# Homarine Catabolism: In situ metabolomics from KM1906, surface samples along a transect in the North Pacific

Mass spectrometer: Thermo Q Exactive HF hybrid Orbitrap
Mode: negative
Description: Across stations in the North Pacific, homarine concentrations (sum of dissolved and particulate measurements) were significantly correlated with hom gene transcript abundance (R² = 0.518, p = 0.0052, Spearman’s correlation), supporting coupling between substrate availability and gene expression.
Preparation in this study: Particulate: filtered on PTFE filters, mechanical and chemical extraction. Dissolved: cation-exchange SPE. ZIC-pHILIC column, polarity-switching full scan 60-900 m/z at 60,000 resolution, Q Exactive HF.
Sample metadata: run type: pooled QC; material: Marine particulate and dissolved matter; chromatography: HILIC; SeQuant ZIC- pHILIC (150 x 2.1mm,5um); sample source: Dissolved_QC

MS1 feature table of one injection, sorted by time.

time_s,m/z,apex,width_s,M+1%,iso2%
1255,233.924,7.6e4,34,-,-
1255,84.019,6.6e4,6,-,-
1255,63.961,5.7e4,8,-,-
1257,96.984,7.9e4,49,-,-
1257,114.933,6.4e4,17,-,-
1257,336.869,4.9e4,6,-,-
1258,212.018,1.1e5,39,-,-
1258,61.036,9.2e4,32,-,-
1258,74.990,4.7e4,6,-,-
1259,520.810,5.9e4,17,-,-
1259,165.019,5.8e4,10,-,-
1260,400.868,7.1e4,11,-,-
1261,74.993,9.8e4,61,-,-
1261,394.851,4.8e4,7,-,-
1261,146.965,3.9e4,6,-,-
1262,112.985,5.9e4,6,-,-
1262,151.039,5.1e4,12,-,-
1263,171.067,1.4e5,29,-,-
1263,184.938,7.1e4,10,-,-
1263,150.937,6.7e4,14,-,-
1263,272.922,6.6e4,13,-,-
1263,336.899,6.1e4,16,-,-
1263,88.003,4.7e4,7,-,-
1263,66.009,2.6e5,6,-,-
1263,175.062,2.3e5,5,-,-
1263,131.036,2.3e5,5,-,-
1263,82.029,2.3e5,5,-,-
1263,107.024,2.2e5,6,-,-
1263,95.024,2.1e5,5,-,-
1263,108.019,2.1e5,6,-,-
1263,105.045,2.1e5,5,-,-
1263,120.056,2.1e5,18,-,-
1263,130.040,1.9e5,6,-,-
1263,133.051,1.9e5,4,-,-
1263,124.051,1.8e5,5,-,-
1263,110.035,1.7e5,7,-,-
1263,157.051,1.7e5,7,-,-
1263,98.024,1.6e5,12,-,-
1263,90.009,1.5e5,12,-,-
1263,121.040,1.4e5,5,-,-
